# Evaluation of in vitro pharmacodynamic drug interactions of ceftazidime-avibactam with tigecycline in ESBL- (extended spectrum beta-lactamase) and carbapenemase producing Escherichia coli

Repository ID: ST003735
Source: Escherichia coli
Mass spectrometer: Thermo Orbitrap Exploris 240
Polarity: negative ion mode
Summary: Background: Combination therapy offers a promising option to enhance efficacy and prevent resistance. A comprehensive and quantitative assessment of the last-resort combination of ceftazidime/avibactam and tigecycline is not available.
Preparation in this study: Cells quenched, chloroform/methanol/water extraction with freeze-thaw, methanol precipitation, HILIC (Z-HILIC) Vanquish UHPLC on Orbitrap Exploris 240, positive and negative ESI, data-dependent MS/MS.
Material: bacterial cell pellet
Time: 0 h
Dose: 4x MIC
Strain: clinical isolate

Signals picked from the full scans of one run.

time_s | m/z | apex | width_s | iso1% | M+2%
190 | 231.9436 | 1.2e5 | 9 | - | -
190 | 240.9022 | 1.0e5 | 6 | - | -
190 | 222.8744 | 8.8e4 | 6 | - | -
191 | 225.8700 | 1.2e5 | 8 | - | -
192 | 73.0296 | 9.4e5 | 21 | - | -
194 | 132.0569 | 1.4e5 | 3 | - | -
194 | 135.0314 | 1.0e5 | 3 | - | -
194 | 99.0088 | 9.1e5 | 6 | - | -
194 | 65.0146 | 4.5e5 | 9 | - | -
194 | 124.0518 | 1.3e5 | 4 | - | -
194 | 145.0522 | 1.1e5 | 3 | - | -
195 | 61.0181 | 2.1e6 | 4 | - | -
195 | 356.1721 | 3.7e5 | 54 | - | -
195 | 194.8559 | 2.2e5 | 8 | - | -
195 | 107.0364 | 1.6e5 | 4 | - | -
195 | 273.0341 | 3.6e5 | 8 | 15 | 6
195 | 196.8531 | 1.9e5 | 7 | - | -
197 | 132.8680 | 5.3e5 | 26 | - | -
197 | 61.0181 | 2.0e6 | 4 | - | -
198 | 136.8634 | 1.5e5 | 16 | - | -
199 | 155.0019 | 4.5e5 | 8 | - | -
199 | 129.0559 | 3.3e5 | 23 | - | -
199 | 179.0383 | 1.3e5 | 13 | - | -
199 | 99.0088 | 1.4e6 | 6 | 5 | -
199 | 153.0195 | 3.8e5 | 16 | 8 | -
200 | 61.0182 | 2.0e6 | 3 | - | -
201 | 213.0383 | 1.3e5 | 10 | - | -
202 | 73.0296 | 1.0e6 | 8 | - | -
202 | 131.0351 | 7.0e5 | 9 | 5 | -
202 | 167.8369 | 5.1e5 | 19 | - | -
202 | 170.8335 | 1.3e5 | 22 | - | -
202 | 99.0089 | 1.5e6 | 6 | - | -
203 | 171.0679 | 1.4e5 | 2 | - | -
206 | 171.8320 | 1.9e5 | 20 | - | -
206 | 107.0365 | 1.4e5 | 4 | - | -
206 | 145.0522 | 1.2e5 | 3 | - | -
206 | 107.0446 | 9.8e4 | 3 | - | -
207 | 61.0182 | 2.1e6 | 9 | - | -
207 | 169.8338 | 4.8e5 | 22 | - | -
207 | 208.9348 | 1.2e5 | 21 | - | -
207 | 65.0146 | 8.8e5 | 8 | 3 | -
207 | 83.0252 | 7.4e5 | 7 | - | -
207 | 275.1040 | 1.4e5 | 11 | 21 | -
207 | 330.2038 | 1.0e5 | 27 | 17 | -
208 | 232.9248 | 1.1e5 | 24 | - | -
209 | 61.0182 | 2.1e6 | 2 | - | -
209 | 141.0171 | 1.4e6 | 39 | - | -
209 | 156.9910 | 3.3e5 | 43 | - | -
210 | 73.0296 | 1.0e6 | 4 | - | -
210 | 83.0252 | 5.4e5 | 4 | - | -
210 | 155.0019 | 5.0e5 | 17 | 3 | -
210 | 190.0546 | 2.0e5 | 11 | - | -
210 | 136.8634 | 1.2e5 | 10 | - | -
210 | 116.9287 | 2.3e5 | 57 | - | -
210 | 121.0297 | 9.3e4 | 13 | - | -
213 | 172.9581 | 1.4e5 | 27 | - | -
213 | 83.0252 | 7.3e5 | 6 | - | -
213 | 146.9662 | 6.9e5 | 5 | - | -
213 | 65.0146 | 5.7e5 | 5 | - | -
214 | 136.8634 | 1.3e5 | 18 | - | -
215 | 73.0296 | 1.1e6 | 6 | - | -
215 | 151.0263 | 9.6e5 | 3 | - | -
215 | 325.1660 | 2.7e5 | 16 | - | -
215 | 106.0412 | 2.0e6 | 5 | - | -
215 | 141.0171 | 1.2e6 | 3 | - | -
217 | 61.0182 | 2.1e6 | 2 | - | -
217 | 171.8320 | 1.0e5 | 4 | - | -
218 | 167.8369 | 1.8e5 | 7 | - | -
220 | 73.0296 | 1.1e6 | 6 | - | -
220 | 171.0679 | 1.7e5 | 3 | - | -
220 | 186.0787 | 1.4e5 | 3 | - | -
220 | 157.0522 | 1.2e5 | 3 | - | -
220 | 159.0679 | 1.2e5 | 3 | - | -
220 | 213.0896 | 9.7e4 | 3 | - | -
220 | 198.0787 | 9.5e4 | 3 | - | -
220 | 83.0251 | 9.1e5 | 3 | 3 | -
220 | 65.0146 | 5.9e5 | 8 | - | -
220 | 109.0408 | 4.1e5 | 3 | - | -
220 | 107.0364 | 2.6e5 | 3 | - | -
220 | 91.0302 | 2.5e5 | 4 | - | -
220 | 145.0522 | 2.0e5 | 3 | - | -
220 | 132.0569 | 2.0e5 | 3 | - | -
220 | 124.0518 | 1.9e5 | 4 | - | -
220 | 130.0412 | 1.3e5 | 4 | - | -
220 | 92.0255 | 1.2e5 | 4 | - | -
220 | 133.0521 | 1.2e5 | 4 | - | -
220 | 163.0628 | 1.1e5 | 3 | - | -
220 | 118.0412 | 1.1e5 | 4 | - | -
220 | 120.0569 | 1.1e5 | 6 | - | -
220 | 123.0565 | 1.0e5 | 3 | - | -
220 | 131.0365 | 1.0e5 | 3 | - | -
220 | 65.9986 | 9.6e4 | 4 | - | -
220 | 105.0459 | 9.4e4 | 3 | - | -
222 | 106.0412 | 1.9e6 | 2 | 12 | -
223 | 61.0182 | 2.2e6 | 2 | - | -
223 | 250.9515 | 2.0e5 | 19 | - | -
225 | 241.1195 | 1.3e6 | 14 | 11 | -
225 | 304.1152 | 1.9e5 | 14 | 13 | -
225 | 151.0221 | 1.3e5 | 6 | - | -
225 | 60.0175 | 1.1e5 | 2 | - | -
